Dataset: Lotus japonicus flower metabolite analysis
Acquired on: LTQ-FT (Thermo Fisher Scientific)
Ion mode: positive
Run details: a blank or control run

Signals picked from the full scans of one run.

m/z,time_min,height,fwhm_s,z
433.283,21.28,1.0e4,6,-
272.191,21.29,5.3e3,4,-
207.159,21.32,8.6e3,4,-
371.228,21.32,6.4e3,5,-
301.205,21.33,4.5e4,3,-
249.206,21.33,5.0e4,3,-
344.223,21.33,4.7e3,5,-
261.131,21.35,1.1e4,24,-
294.260,21.35,1.1e4,9,-
505.341,21.36,1.2e4,9,-
224.186,21.38,1.1e4,4,-
239.151,21.39,5.9e4,3,-
389.257,21.39,1.4e4,7,-
504.337,21.39,6.2e4,9,-
459.280,21.39,1.7e4,8,-
481.262,21.39,1.5e4,9,-
250.209,21.41,4.4e4,3,-
327.202,21.41,1.9e4,4,-
271.188,21.41,2.3e4,3,-
207.159,21.41,7.3e3,5,-
224.186,21.43,2.0e4,5,-
372.186,21.43,4.5e3,4,-
345.230,21.44,4.0e4,3,-
207.159,21.46,1.0e4,10,-
349.183,21.47,7.2e3,12,-
249.206,21.49,4.7e4,5,-
252.217,21.49,3.2e4,6,-
300.202,21.50,6.4e4,13,-
249.206,21.58,4.6e4,7,-
239.149,21.60,1.5e4,23,-
416.212,21.60,6.2e3,6,-
261.131,21.61,1.1e4,6,-
217.105,21.61,4.7e3,6,-
389.257,21.63,1.0e4,20,-
460.312,21.63,6.9e3,8,-
207.159,21.64,7.9e3,5,-
436.342,21.64,6.0e3,6,-
256.175,21.66,2.6e4,18,-
224.186,21.68,1.8e4,12,-
261.131,21.69,7.8e3,5,-
345.233,21.70,4.3e4,3,-
207.159,21.71,8.3e3,5,-
328.160,21.71,3.9e3,5,-
327.201,21.74,8.0e3,19,-
300.198,21.74,4.6e3,4,-
249.203,21.75,3.7e3,6,-
217.105,21.77,4.9e3,7,-
460.239,21.79,5.7e4,9,1
488.269,21.79,1.8e4,8,-
460.311,21.79,9.3e3,7,-
344.223,21.80,3.9e3,5,-
465.194,21.82,4.4e3,4,-
436.343,21.85,4.9e3,5,-
433.284,21.86,8.0e3,7,-
256.175,21.86,2.4e4,4,-
267.236,21.88,1.6e4,60,-
300.202,21.89,5.9e4,21,-
249.206,21.91,4.5e4,5,-
271.188,21.91,2.9e4,30,-
224.186,21.93,1.7e4,5,-
521.337,21.94,3.8e4,8,-
548.364,21.94,3.0e4,8,-
240.180,21.94,2.0e4,3,-
525.288,21.96,6.8e3,5,-
249.206,21.97,4.5e4,8,-
252.217,21.97,3.3e4,30,-
416.213,21.97,4.0e3,9,-
256.175,21.99,2.5e4,6,-
239.149,21.99,1.4e4,14,-
250.209,22.00,7.2e3,15,-
249.203,22.00,4.3e3,4,-
224.186,22.02,1.8e4,6,-
256.175,22.04,2.9e4,16,-
460.312,22.04,5.8e3,4,-
285.210,22.05,1.1e4,19,-
349.183,22.07,7.1e3,10,-
284.203,22.07,7.0e3,11,-
327.201,22.07,6.1e3,8,-
345.232,22.10,3.6e4,3,-
266.229,22.10,7.0e3,10,-
249.206,22.11,4.7e4,6,-
240.181,22.14,1.8e4,7,-
207.159,22.16,1.1e4,7,-
239.149,22.16,8.6e3,4,-
436.342,22.18,7.5e3,4,-
327.201,22.19,6.4e3,5,-
329.236,22.21,4.4e4,3,-
373.263,22.21,5.6e3,7,-
249.206,22.22,5.0e4,5,1
252.217,22.22,2.9e4,7,1
322.295,22.22,4.1e3,4,-
240.181,22.24,2.4e4,6,-
301.205,22.24,1.0e4,51,-
249.206,22.27,3.4e4,4,-
285.210,22.27,1.0e4,11,-
344.223,22.29,5.0e3,4,-
389.255,22.30,1.3e4,3,-
266.229,22.30,7.0e3,4,-
416.287,22.32,2.4e4,4,-
283.174,22.33,6.0e4,3,-
